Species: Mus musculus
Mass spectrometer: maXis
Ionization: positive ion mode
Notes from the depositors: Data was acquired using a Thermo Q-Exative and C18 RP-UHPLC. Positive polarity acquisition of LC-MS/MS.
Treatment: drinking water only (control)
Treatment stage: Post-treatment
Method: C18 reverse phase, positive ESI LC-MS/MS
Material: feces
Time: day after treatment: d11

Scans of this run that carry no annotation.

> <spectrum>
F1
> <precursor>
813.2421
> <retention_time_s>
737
203.095 , 54
230.143 , 63
288.191 , 59
296.220 , 58
344.220 , 62
373.774 , 55
395.256 , 53
395.762 , 55
437.275 , 60
460.828 , 67
489.326 , 68
511.334 , 85
569.405 , 59
598.450 , 64
621.446 , 64
634.435 , 61
675.137 , 55
697.227 , 64
764.211 , 224
764.543 , 371
764.880 , 208
765.074 , 58
765.213 , 96
765.322 , 57
765.537 , 128
765.884 , 138
770.031 , 55
813.241 , 999
//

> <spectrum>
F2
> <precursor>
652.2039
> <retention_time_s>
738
221.007 , 107
235.037 , 113
303.211 , 103
313.206 , 110
330.701 , 97
339.222 , 112
347.216 , 96
369.245 , 94
386.253 , 96
415.115 , 94
438.298 , 158
447.295 , 106
463.288 , 129
469.320 , 138
482.311 , 113
484.330 , 102
496.341 , 103
525.372 , 96
532.683 , 102
605.897 , 97
606.347 , 94
612.435 , 94
645.924 , 99
648.705 , 110
648.934 , 94
649.055 , 122
649.424 , 138
652.204 , 999
//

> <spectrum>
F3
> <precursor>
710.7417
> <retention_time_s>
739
103.081 , 113
106.070 , 107
175.007 , 94
267.100 , 98
354.209 , 101
373.248 , 160
388.246 , 201
432.272 , 93
438.307 , 102
465.301 , 113
474.987 , 96
497.310 , 93
526.348 , 100
542.029 , 93
542.724 , 107
599.893 , 105
628.406 , 96
639.760 , 98
663.188 , 101
673.963 , 148
674.219 , 149
686.805 , 98
688.175 , 93
706.766 , 94
707.425 , 93
707.729 , 138
708.178 , 112
710.743 , 999
//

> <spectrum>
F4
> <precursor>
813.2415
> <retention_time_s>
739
90.981 , 70
99.084 , 103
223.817 , 62
238.828 , 62
252.976 , 63
351.225 , 61
393.250 , 61
415.264 , 72
482.315 , 73
541.357 , 77
596.420 , 64
627.369 , 80
663.461 , 75
685.491 , 63
723.505 , 83
744.564 , 61
764.210 , 252
764.538 , 429
764.603 , 70
764.881 , 205
765.212 , 125
765.538 , 125
765.878 , 65
765.942 , 62
766.041 , 82
781.263 , 66
808.073 , 65
813.241 , 999
//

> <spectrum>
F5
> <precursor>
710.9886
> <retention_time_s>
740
144.077 , 116
156.974 , 149
175.130 , 114
177.122 , 230
195.106 , 128
270.967 , 114
350.236 , 147
352.224 , 114
359.281 , 123
373.236 , 159
433.292 , 131
446.283 , 116
456.988 , 126
460.322 , 128
461.308 , 118
462.821 , 121
466.828 , 142
555.852 , 119
578.400 , 118
609.399 , 118
613.415 , 121
629.418 , 116
651.639 , 129
652.746 , 131
673.961 , 142
677.716 , 133
696.496 , 121
710.989 , 999
//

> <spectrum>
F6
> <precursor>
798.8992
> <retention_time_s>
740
157.106 , 52
166.133 , 58
177.119 , 49
195.145 , 46
301.202 , 57
329.260 , 49
351.238 , 45
364.246 , 78
387.961 , 52
402.262 , 98
409.272 , 53
473.994 , 52
489.842 , 48
518.353 , 54
547.294 , 56
554.375 , 67
641.414 , 47
661.210 , 49
723.494 , 75
758.209 , 47
758.516 , 62
764.548 , 55
778.138 , 50
778.883 , 78
779.536 , 48
795.037 , 49
797.332 , 53
798.894 , 999
//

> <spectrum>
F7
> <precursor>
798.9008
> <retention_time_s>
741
97.031 , 79
99.086 , 78
117.095 , 91
159.148 , 79
175.145 , 82
176.168 , 87
266.195 , 88
380.239 , 94
389.249 , 78
409.268 , 94
437.295 , 86
460.309 , 81
468.324 , 78
489.839 , 78
495.837 , 132
496.834 , 84
499.665 , 84
525.872 , 92
547.375 , 133
634.429 , 87
665.490 , 94
700.015 , 79
777.328 , 87
778.875 , 77
779.197 , 77
793.791 , 79
795.625 , 93
798.898 , 999
//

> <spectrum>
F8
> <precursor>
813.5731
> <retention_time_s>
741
115.079 , 105
117.093 , 102
233.090 , 92
243.162 , 115
308.983 , 89
321.100 , 92
424.269 , 104
424.785 , 89
425.121 , 92
458.817 , 94
489.360 , 91
510.337 , 91
548.368 , 107
569.455 , 91
582.413 , 92
598.907 , 91
711.502 , 89
743.501 , 89
747.746 , 102
764.204 , 320
764.548 , 124
764.878 , 334
765.213 , 197
765.542 , 153
765.627 , 94
783.882 , 112
797.583 , 89
813.571 , 999
//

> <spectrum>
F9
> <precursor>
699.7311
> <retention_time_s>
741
158.966 , 418
194.126 , 168
215.153 , 150
324.203 , 148
359.258 , 146
367.238 , 159
369.103 , 187
377.252 , 148
403.694 , 157
406.956 , 166
407.257 , 224
418.291 , 155
432.276 , 176
438.784 , 166
547.884 , 148
585.406 , 176
607.408 , 159
613.413 , 189
641.448 , 192
663.203 , 174
663.449 , 257
681.286 , 150
687.808 , 161
694.388 , 192
696.221 , 292
696.472 , 266
697.147 , 194
699.732 , 999
//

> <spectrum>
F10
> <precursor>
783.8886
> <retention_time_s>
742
158.965 , 76
186.123 , 79
381.263 , 78
400.267 , 83
403.263 , 81
409.201 , 71
410.285 , 83
438.790 , 74
439.797 , 87
446.761 , 82
467.336 , 72
554.381 , 94
574.388 , 69
583.395 , 124
621.430 , 82
622.430 , 86
671.977 , 72
679.485 , 142
689.300 , 77
744.303 , 96
764.202 , 218
764.535 , 138
764.649 , 79
764.876 , 74
779.907 , 104
780.210 , 71
780.891 , 71
783.888 , 999
//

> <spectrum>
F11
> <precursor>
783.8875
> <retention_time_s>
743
97.023 , 52
115.078 , 55
117.091 , 89
186.127 , 90
244.168 , 51
335.209 , 54
343.231 , 83
351.229 , 84
380.766 , 55
437.286 , 50
447.298 , 55
487.831 , 57
496.339 , 106
496.837 , 59
525.367 , 82
554.367 , 72
557.395 , 53
632.432 , 53
641.940 , 52
710.982 , 51
748.257 , 56
757.984 , 52
764.211 , 55
764.540 , 145
766.150 , 53
779.857 , 55
780.799 , 67
783.888 , 999
//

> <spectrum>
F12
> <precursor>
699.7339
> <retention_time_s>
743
226.960 , 264
291.021 , 116
297.700 , 112
303.089 , 124
327.116 , 116
426.274 , 116
439.273 , 210
452.298 , 116
453.806 , 119
482.325 , 131
512.340 , 174
539.369 , 114
540.390 , 124
546.373 , 119
606.406 , 114
620.917 , 117
636.930 , 117
643.414 , 114
649.455 , 136
663.225 , 260
663.481 , 116
671.421 , 122
685.698 , 119
696.225 , 212
696.721 , 116
697.467 , 117
698.154 , 116
699.733 , 999
//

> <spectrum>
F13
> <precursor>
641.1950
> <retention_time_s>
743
133.036 , 237
147.997 , 288
197.121 , 220
221.007 , 254
233.029 , 206
272.162 , 202
302.224 , 278
327.228 , 206
373.239 , 357
378.903 , 247
431.791 , 247
435.965 , 230
437.798 , 268
439.317 , 223
454.972 , 206
467.821 , 302
482.323 , 213
496.333 , 199
525.353 , 209
537.340 , 199
545.370 , 223
554.367 , 299
554.399 , 206
562.367 , 199
591.888 , 237
639.014 , 216
639.412 , 512
641.191 , 999
//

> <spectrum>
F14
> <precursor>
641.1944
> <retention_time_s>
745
99.080 , 147
161.012 , 147
162.998 , 140
203.094 , 143
207.028 , 159
245.117 , 145
255.063 , 159
279.086 , 145
315.192 , 175
343.229 , 143
373.750 , 163
388.255 , 159
415.956 , 159
419.279 , 150
424.281 , 175
437.253 , 140
475.313 , 147
484.674 , 152
496.849 , 150
533.852 , 145
537.022 , 177
547.377 , 170
562.382 , 143
589.738 , 145
591.893 , 145
612.445 , 235
622.760 , 152
641.194 , 999
//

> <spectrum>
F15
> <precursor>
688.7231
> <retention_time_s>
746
147.108 , 90
157.121 , 110
172.114 , 87
221.015 , 105
245.730 , 103
292.199 , 86
336.210 , 96
366.231 , 91
367.912 , 86
417.233 , 143
424.788 , 82
435.292 , 89
455.166 , 92
477.071 , 103
481.331 , 95
509.021 , 95
546.372 , 95
556.370 , 87
582.386 , 82
599.398 , 82
648.181 , 90
651.942 , 94
652.452 , 97
652.701 , 82
663.971 , 116
666.704 , 86
673.972 , 163
688.722 , 999
//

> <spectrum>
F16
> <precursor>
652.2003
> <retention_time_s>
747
157.110 , 54
192.137 , 62
245.051 , 55
259.179 , 57
289.010 , 56
342.891 , 59
350.219 , 54
373.236 , 64
380.254 , 60
391.238 , 61
392.224 , 59
402.273 , 65
409.280 , 57
429.298 , 54
431.285 , 62
435.963 , 60
439.788 , 63
487.332 , 57
496.337 , 103
496.837 , 52
507.336 , 52
521.367 , 57
525.871 , 54
526.350 , 110
555.355 , 60
575.395 , 61
631.162 , 54
652.201 , 999
//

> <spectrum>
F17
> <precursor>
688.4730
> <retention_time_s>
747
87.046 , 101
179.116 , 103
197.115 , 93
223.145 , 97
225.142 , 113
260.169 , 84
325.887 , 87
337.209 , 84
365.232 , 87
373.255 , 143
410.210 , 96
418.957 , 90
438.300 , 140
446.290 , 84
453.301 , 87
489.328 , 88
496.837 , 105
560.622 , 87
568.885 , 91
577.387 , 84
597.482 , 84
651.566 , 111
652.201 , 100
652.237 , 91
664.461 , 124
686.499 , 91
686.811 , 90
688.470 , 999
//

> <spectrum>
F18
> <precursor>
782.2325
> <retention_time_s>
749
244.169 , 431
313.207 , 361
331.210 , 377
371.243 , 381
380.255 , 639
389.272 , 493
409.277 , 721
409.780 , 999
438.292 , 506
438.792 , 481
447.301 , 452
467.316 , 614
467.816 , 469
487.342 , 522
496.331 , 970
496.841 , 634
497.849 , 402
505.348 , 489
525.357 , 431
554.381 , 642
582.898 , 639
583.410 , 381
583.919 , 377
679.464 , 514
699.968 , 667
747.248 , 431
778.837 , 381
779.206 , 551
//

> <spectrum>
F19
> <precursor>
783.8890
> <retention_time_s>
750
157.101 , 28
157.122 , 22
186.128 , 28
233.178 , 26
234.185 , 20
243.148 , 19
302.210 , 21
313.212 , 19
380.251 , 32
389.261 , 27
400.269 , 19
409.274 , 40
409.774 , 23
438.298 , 52
438.796 , 36
447.300 , 43
467.312 , 62
467.826 , 35
505.355 , 21
525.359 , 37
525.857 , 19
554.380 , 25
554.892 , 35
583.400 , 22
632.938 , 23
738.513 , 21
747.263 , 19
783.890 , 999
//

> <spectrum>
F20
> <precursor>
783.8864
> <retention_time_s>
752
117.097 , 18
175.137 , 19
186.126 , 31
273.190 , 17
372.253 , 24
389.256 , 17
409.273 , 26
438.297 , 41
447.302 , 17
467.318 , 30
467.821 , 21
496.340 , 19
497.344 , 29
505.346 , 31
525.357 , 33
554.389 , 24
563.393 , 23
583.416 , 17
584.403 , 22
621.426 , 24
641.435 , 22
670.475 , 22
737.511 , 31
747.246 , 25
749.023 , 20
758.033 , 18
782.035 , 17
783.886 , 999
//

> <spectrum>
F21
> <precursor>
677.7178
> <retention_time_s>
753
133.091 , 95
159.969 , 119
163.003 , 106
315.701 , 86
342.226 , 86
344.226 , 97
359.254 , 127
380.252 , 91
388.752 , 93
417.272 , 88
440.969 , 114
473.171 , 97
504.340 , 92
518.344 , 100
533.338 , 110
543.375 , 99
554.886 , 92
569.389 , 105
583.425 , 91
586.065 , 90
596.390 , 91
623.425 , 100
641.677 , 88
643.781 , 93
674.732 , 97
674.995 , 118
675.858 , 118
677.721 , 999
//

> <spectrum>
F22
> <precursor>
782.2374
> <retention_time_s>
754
117.094 , 492
273.190 , 271
380.247 , 561
380.754 , 306
389.250 , 331
409.271 , 489
409.775 , 359
437.279 , 366
438.294 , 517
438.796 , 999
439.298 , 347
447.299 , 803
467.319 , 577
467.816 , 826
496.341 , 523
505.337 , 375
525.362 , 473
554.383 , 340
563.389 , 466
583.405 , 454
621.428 , 618
679.474 , 284
737.510 , 400
738.529 , 372
747.500 , 296
779.224 , 325
779.273 , 306
779.548 , 425
//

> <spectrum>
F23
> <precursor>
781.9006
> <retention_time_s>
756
175.135 , 549
186.130 , 378
244.168 , 360
267.184 , 319
313.221 , 405
331.205 , 374
342.230 , 426
371.249 , 611
380.249 , 999
389.261 , 419
409.275 , 608
438.295 , 869
438.804 , 515
447.312 , 306
467.320 , 395
496.337 , 834
496.847 , 350
505.346 , 364
525.371 , 460
554.377 , 642
563.389 , 573
583.898 , 405
612.411 , 419
612.925 , 395
728.512 , 440
737.525 , 326
738.523 , 302
779.081 , 357
//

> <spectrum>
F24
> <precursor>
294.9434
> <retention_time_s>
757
89.125 , 121
90.977 , 191
91.979 , 121
98.961 , 89
115.966 , 999
116.965 , 87
117.962 , 456
118.970 , 131
119.959 , 114
133.977 , 191
136.071 , 104
156.978 , 87
158.969 , 120
169.089 , 84
172.092 , 89
185.973 , 113
191.155 , 90
211.953 , 102
214.095 , 99
215.941 , 108
227.118 , 84
229.957 , 172
251.911 , 97
252.277 , 84
252.976 , 89
257.138 , 85
270.201 , 89
293.145 , 89
//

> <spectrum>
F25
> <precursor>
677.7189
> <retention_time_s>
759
237.168 , 72
373.163 , 54
377.248 , 52
381.263 , 58
390.271 , 67
402.261 , 53
424.280 , 59
431.291 , 62
431.791 , 55
449.965 , 59
455.293 , 54
489.659 , 54
490.328 , 64
490.826 , 73
497.321 , 56
497.836 , 74
518.354 , 80
519.339 , 68
525.862 , 67
562.414 , 66
577.468 , 55
583.414 , 73
583.909 , 77
609.403 , 58
655.649 , 66
667.538 , 54
674.732 , 53
677.715 , 999
//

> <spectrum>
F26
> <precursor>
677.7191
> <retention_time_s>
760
175.140 , 61
191.105 , 54
224.153 , 49
309.104 , 51
373.235 , 56
375.245 , 58
377.250 , 56
378.226 , 51
380.262 , 54
395.259 , 54
410.271 , 104
411.930 , 54
449.956 , 64
455.010 , 50
481.326 , 59
489.237 , 54
496.351 , 57
534.367 , 51
569.392 , 60
624.081 , 55
644.579 , 51
662.887 , 69
663.184 , 50
677.718 , 999
//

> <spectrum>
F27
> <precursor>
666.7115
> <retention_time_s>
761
99.082 , 139
189.017 , 139
231.066 , 159
242.046 , 141
257.148 , 150
264.190 , 180
299.128 , 139
309.179 , 139
325.188 , 148
343.217 , 141
381.752 , 145
395.764 , 148
409.305 , 141
410.267 , 341
410.779 , 171
439.121 , 182
459.810 , 169
467.309 , 137
499.002 , 161
504.337 , 230
517.811 , 139
583.426 , 143
605.914 , 150
613.897 , 152
634.444 , 141
652.461 , 139
656.520 , 167
666.710 , 999
//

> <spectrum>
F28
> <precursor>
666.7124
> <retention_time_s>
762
158.968 , 121
363.907 , 78
374.253 , 83
380.257 , 78
391.221 , 82
401.938 , 90
410.290 , 83
411.271 , 80
416.284 , 76
429.171 , 77
438.800 , 80
439.287 , 75
468.331 , 76
468.822 , 78
473.980 , 79
479.323 , 93
482.326 , 79
496.850 , 75
525.192 , 80
525.868 , 124
552.630 , 91
583.406 , 83
589.404 , 84
591.312 , 79
663.718 , 83
664.253 , 76
666.712 , 999
//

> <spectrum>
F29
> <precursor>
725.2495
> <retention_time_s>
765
167.071 , 159
185.120 , 154
300.174 , 166
394.239 , 156
405.277 , 190
431.303 , 164
455.177 , 159
473.972 , 149
479.967 , 186
527.345 , 149
533.849 , 166
555.366 , 164
557.690 , 164
576.741 , 161
577.888 , 149
597.895 , 154
598.883 , 161
621.406 , 181
643.430 , 164
657.926 , 186
688.981 , 166
690.965 , 210
708.524 , 149
709.482 , 161
717.586 , 181
721.991 , 156
723.124 , 176
725.257 , 999
//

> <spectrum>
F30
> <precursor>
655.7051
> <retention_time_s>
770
131.851 , 156
163.003 , 126
239.107 , 122
253.169 , 150
255.059 , 195
269.130 , 132
337.703 , 128
343.238 , 134
357.241 , 140
359.220 , 122
408.263 , 134
416.946 , 150
438.301 , 128
469.322 , 136
481.314 , 126
497.339 , 134
521.368 , 144
532.369 , 152
545.374 , 142
551.379 , 142
562.390 , 130
570.732 , 176
576.889 , 126
598.406 , 138
619.169 , 140
627.940 , 124
654.127 , 122
655.708 , 999
//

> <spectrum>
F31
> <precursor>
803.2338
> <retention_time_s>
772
101.098 , 54
111.042 , 65
183.097 , 65
205.019 , 53
248.170 , 65
309.248 , 55
352.227 , 54
371.249 , 101
438.288 , 68
438.808 , 60
447.292 , 72
467.308 , 68
480.324 , 60
482.894 , 56
496.830 , 59
554.356 , 60
572.167 , 61
584.400 , 68
641.472 , 104
761.775 , 57
765.588 , 59
770.050 , 54
773.048 , 56
783.890 , 74
795.551 , 54
798.419 , 60
799.616 , 75
803.234 , 999
//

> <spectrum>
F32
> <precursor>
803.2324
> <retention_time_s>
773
97.066 , 54
186.132 , 42
389.273 , 45
400.286 , 41
409.278 , 55
437.281 , 41
438.292 , 65
447.305 , 53
467.313 , 48
496.326 , 69
496.829 , 57
509.327 , 43
527.089 , 46
552.822 , 43
554.873 , 75
583.398 , 57
612.409 , 40
737.509 , 46
747.679 , 48
761.484 , 41
762.527 , 51
772.755 , 40
778.885 , 40
783.545 , 43
783.820 , 53
796.544 , 43
801.540 , 41
803.231 , 999
//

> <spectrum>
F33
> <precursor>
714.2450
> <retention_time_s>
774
128.927 , 199
255.064 , 204
327.240 , 173
363.217 , 190
373.245 , 170
401.755 , 163
406.943 , 192
408.262 , 173
424.739 , 170
452.786 , 170
460.300 , 168
468.809 , 163
469.317 , 180
478.444 , 173
483.331 , 163
533.030 , 175
553.393 , 168
576.068 , 185
664.489 , 168
671.966 , 168
678.475 , 168
698.469 , 165
699.941 , 194
700.272 , 177
703.121 , 187
711.451 , 323
712.433 , 374
714.242 , 999
//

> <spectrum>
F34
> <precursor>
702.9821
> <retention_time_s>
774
172.120 , 127
178.014 , 126
308.190 , 131
315.202 , 148
327.231 , 118
363.212 , 133
379.754 , 118
387.917 , 133
402.034 , 133
409.269 , 127
424.279 , 120
431.287 , 120
455.960 , 133
467.828 , 140
468.316 , 126
508.363 , 138
537.016 , 135
542.707 , 126
575.596 , 124
598.915 , 120
612.429 , 127
641.427 , 135
666.961 , 137
667.003 , 135
669.948 , 127
670.468 , 124
700.482 , 126
702.989 , 999
//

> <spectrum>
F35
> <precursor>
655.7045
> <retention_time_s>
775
88.907 , 56
143.095 , 79
234.180 , 57
245.125 , 54
248.139 , 54
327.228 , 70
362.233 , 74
391.237 , 58
391.312 , 54
425.280 , 60
437.290 , 60
446.799 , 54
446.832 , 59
447.299 , 61
467.321 , 97
467.811 , 54
482.851 , 59
504.346 , 54
510.337 , 58
518.365 , 55
523.335 , 59
533.363 , 95
546.879 , 59
561.353 , 59
620.416 , 84
637.431 , 55
648.473 , 58
655.705 , 999
//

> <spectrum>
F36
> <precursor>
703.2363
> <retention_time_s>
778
135.001 , 73
158.970 , 80
179.114 , 82
184.891 , 74
243.173 , 87
332.220 , 92
338.708 , 83
352.217 , 73
363.226 , 80
381.752 , 95
388.846 , 73
395.263 , 78
416.102 , 78
421.942 , 75
432.275 , 77
453.794 , 80
460.319 , 75
468.337 , 77
473.989 , 92
503.677 , 85
542.027 , 77
554.386 , 74
555.865 , 84
612.413 , 83
618.180 , 78
666.968 , 165
698.974 , 87
703.240 , 999
//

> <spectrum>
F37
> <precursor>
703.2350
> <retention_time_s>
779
89.063 , 87
163.002 , 92
173.098 , 72
201.141 , 82
202.126 , 74
245.170 , 65
329.872 , 78
374.245 , 69
393.253 , 82
405.254 , 97
406.197 , 86
430.259 , 70
431.278 , 70
445.954 , 70
453.297 , 69
467.311 , 92
468.034 , 74
484.323 , 70
548.352 , 67
570.374 , 80
605.399 , 79
642.440 , 101
644.037 , 80
666.946 , 64
671.023 , 69
699.498 , 64
700.997 , 90
703.234 , 999
//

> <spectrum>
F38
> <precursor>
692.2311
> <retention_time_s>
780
137.109 , 158
175.133 , 212
193.011 , 162
223.104 , 162
283.266 , 160
287.174 , 185
312.195 , 156
351.742 , 154
359.235 , 143
409.264 , 262
410.923 , 152
432.274 , 214
445.946 , 162
446.292 , 147
459.975 , 141
468.318 , 154
487.540 , 154
487.659 , 141
498.691 , 172
525.342 , 228
526.377 , 139
553.364 , 147
568.373 , 172
577.394 , 193
688.036 , 177
688.474 , 137
688.719 , 147
692.227 , 999
//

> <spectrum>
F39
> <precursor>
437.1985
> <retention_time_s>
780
135.010 , 104
159.115 , 103
203.040 , 95
209.084 , 95
213.012 , 90
215.260 , 85
217.040 , 97
217.078 , 86
218.096 , 95
229.058 , 90
233.077 , 131
235.014 , 99
239.091 , 94
255.065 , 139
255.143 , 94
259.102 , 95
267.063 , 86
269.133 , 83
309.098 , 104
327.229 , 297
344.993 , 86
365.407 , 122
369.182 , 86
373.196 , 97
373.235 , 92
393.233 , 85
435.218 , 95
437.200 , 999
//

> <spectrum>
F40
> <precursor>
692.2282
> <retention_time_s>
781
89.061 , 122
150.101 , 117
162.917 , 118
163.915 , 106
255.064 , 109
313.208 , 150
397.031 , 108
417.295 , 101
437.299 , 112
440.964 , 108
447.292 , 114
449.298 , 114
509.340 , 120
546.823 , 108
548.381 , 109
565.363 , 109
587.104 , 115
598.411 , 101
605.899 , 100
655.699 , 109
659.967 , 100
686.322 , 108
689.888 , 120
692.232 , 999
//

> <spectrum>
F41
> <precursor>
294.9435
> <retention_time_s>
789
48.953 , 86
70.053 , 86
74.941 , 134
76.940 , 106
90.976 , 87
110.068 , 125
110.105 , 89
114.955 , 132
115.967 , 901
117.962 , 999
118.958 , 92
119.959 , 104
123.041 , 89
133.978 , 196
135.971 , 102
148.966 , 89
151.985 , 111
158.970 , 96
161.974 , 86
162.990 , 87
196.009 , 87
209.113 , 94
211.950 , 159
215.126 , 89
229.966 , 96
247.971 , 135
248.004 , 134
267.122 , 94
//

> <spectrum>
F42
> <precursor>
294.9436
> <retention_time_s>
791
76.908 , 129
84.046 , 100
90.977 , 117
93.073 , 102
99.044 , 91
115.967 , 999
117.962 , 821
119.956 , 90
120.951 , 79
121.954 , 133
125.962 , 77
133.976 , 384
134.974 , 81
147.956 , 103
149.063 , 103
156.986 , 83
158.963 , 220
159.115 , 105
161.023 , 219
172.096 , 219
181.075 , 115
211.951 , 98
213.942 , 95
229.963 , 170
247.119 , 88
249.208 , 84
254.288 , 103
282.093 , 90
//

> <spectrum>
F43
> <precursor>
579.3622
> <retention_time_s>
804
108.145 , 75
164.920 , 78
173.982 , 69
179.071 , 79
221.007 , 103
238.969 , 83
248.973 , 69
263.247 , 83
278.101 , 79
306.138 , 69
308.805 , 80
308.945 , 134
327.236 , 199
328.224 , 87
331.991 , 73
343.256 , 76
344.226 , 121
353.251 , 71
371.264 , 79
373.241 , 134
375.256 , 71
379.228 , 72
437.199 , 71
445.204 , 73
475.293 , 75
511.254 , 73
576.431 , 75
579.363 , 999
//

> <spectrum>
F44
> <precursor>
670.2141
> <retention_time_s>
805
158.967 , 127
172.112 , 122
173.086 , 140
230.986 , 219
322.209 , 156
331.224 , 118
337.225 , 151
337.893 , 147
367.912 , 147
373.274 , 123
385.920 , 134
401.265 , 120
417.275 , 131
476.273 , 120
489.826 , 198
494.890 , 131
553.870 , 125
562.484 , 125
576.893 , 169
620.424 , 136
628.439 , 154
656.958 , 120
658.548 , 125
666.459 , 120
667.419 , 328
667.526 , 145
668.417 , 319
670.215 , 999
//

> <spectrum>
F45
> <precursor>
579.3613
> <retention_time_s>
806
131.010 , 84
177.009 , 79
193.092 , 96
218.090 , 73
232.037 , 73
236.018 , 72
255.068 , 75
270.208 , 87
274.977 , 93
292.046 , 88
315.146 , 76
316.139 , 70
327.235 , 136
327.299 , 88
343.236 , 109
343.268 , 84
345.038 , 82
360.118 , 81
371.241 , 70
374.262 , 72
399.256 , 73
415.300 , 70
443.280 , 72
445.107 , 76
537.400 , 72
539.341 , 94
576.442 , 82
579.362 , 999
//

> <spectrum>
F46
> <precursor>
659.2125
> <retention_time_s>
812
117.104 , 141
190.993 , 151
208.143 , 151
242.903 , 98
331.220 , 110
344.230 , 118
360.903 , 108
366.286 , 100
373.747 , 102
387.214 , 106
395.261 , 118
396.252 , 143
423.263 , 131
453.858 , 137
468.811 , 143
479.268 , 121
496.356 , 137
511.857 , 114
513.014 , 127
520.289 , 120
526.360 , 98
536.359 , 104
569.385 , 100
583.414 , 102
598.509 , 100
655.726 , 141
659.214 , 999
//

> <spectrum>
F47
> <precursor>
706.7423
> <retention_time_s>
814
125.907 , 140
143.091 , 174
163.003 , 143
209.128 , 129
255.061 , 138
314.967 , 140
319.183 , 136
342.229 , 216
356.112 , 138
374.174 , 138
416.289 , 134
425.142 , 134
453.307 , 158
460.298 , 136
460.792 , 129
464.315 , 136
480.443 , 132
497.832 , 167
499.341 , 132
529.036 , 132
548.883 , 185
565.062 , 178
657.433 , 154
666.450 , 143
670.212 , 161
670.459 , 281
703.265 , 138
706.741 , 999
//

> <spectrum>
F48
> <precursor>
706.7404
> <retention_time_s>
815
117.099 , 216
163.004 , 232
233.190 , 216
289.163 , 213
312.994 , 229
344.204 , 232
380.763 , 207
401.154 , 219
401.923 , 216
423.766 , 200
497.836 , 219
510.324 , 200
522.686 , 213
547.857 , 207
548.860 , 207
554.371 , 223
575.416 , 232
578.046 , 223
591.396 , 213
611.413 , 242
612.419 , 385
618.774 , 242
669.949 , 216
670.222 , 216
670.690 , 213
671.468 , 210
696.244 , 321
706.741 , 999
//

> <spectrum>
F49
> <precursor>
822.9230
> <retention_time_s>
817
157.123 , 240
186.131 , 314
199.122 , 259
247.029 , 282
297.114 , 245
349.198 , 259
350.228 , 250
371.250 , 227
371.744 , 250
380.786 , 296
389.272 , 222
409.278 , 342
429.791 , 222
430.285 , 231
438.298 , 264
439.306 , 314
467.327 , 333
475.173 , 217
495.320 , 278
525.353 , 217
613.460 , 227
621.195 , 278
670.485 , 296
700.516 , 273
804.083 , 352
820.041 , 240
821.397 , 217
822.915 , 999
//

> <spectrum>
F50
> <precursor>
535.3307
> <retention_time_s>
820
140.133 , 105
163.002 , 141
175.014 , 99
199.012 , 108
206.991 , 110
230.988 , 105
233.079 , 99
263.098 , 96
283.096 , 103
287.960 , 92
291.021 , 115
292.940 , 106
298.066 , 89
329.893 , 119
330.211 , 103
333.024 , 96
345.194 , 133
349.004 , 91
349.230 , 92
367.210 , 96
370.107 , 98
408.786 , 127
439.154 , 98
449.219 , 92
452.261 , 89
462.216 , 96
472.812 , 129
535.334 , 999
//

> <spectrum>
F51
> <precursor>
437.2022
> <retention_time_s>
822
163.000 , 309
165.045 , 89
167.146 , 132
176.094 , 102
177.011 , 105
187.023 , 113
199.024 , 84
241.039 , 89
250.073 , 110
257.145 , 102
290.026 , 108
301.143 , 84
301.178 , 91
303.128 , 84
309.113 , 164
325.034 , 115
325.231 , 108
327.233 , 321
347.232 , 105
368.256 , 84
369.203 , 95
371.173 , 100
373.228 , 89
393.270 , 105
396.153 , 129
403.271 , 103
435.340 , 92
437.202 , 999
//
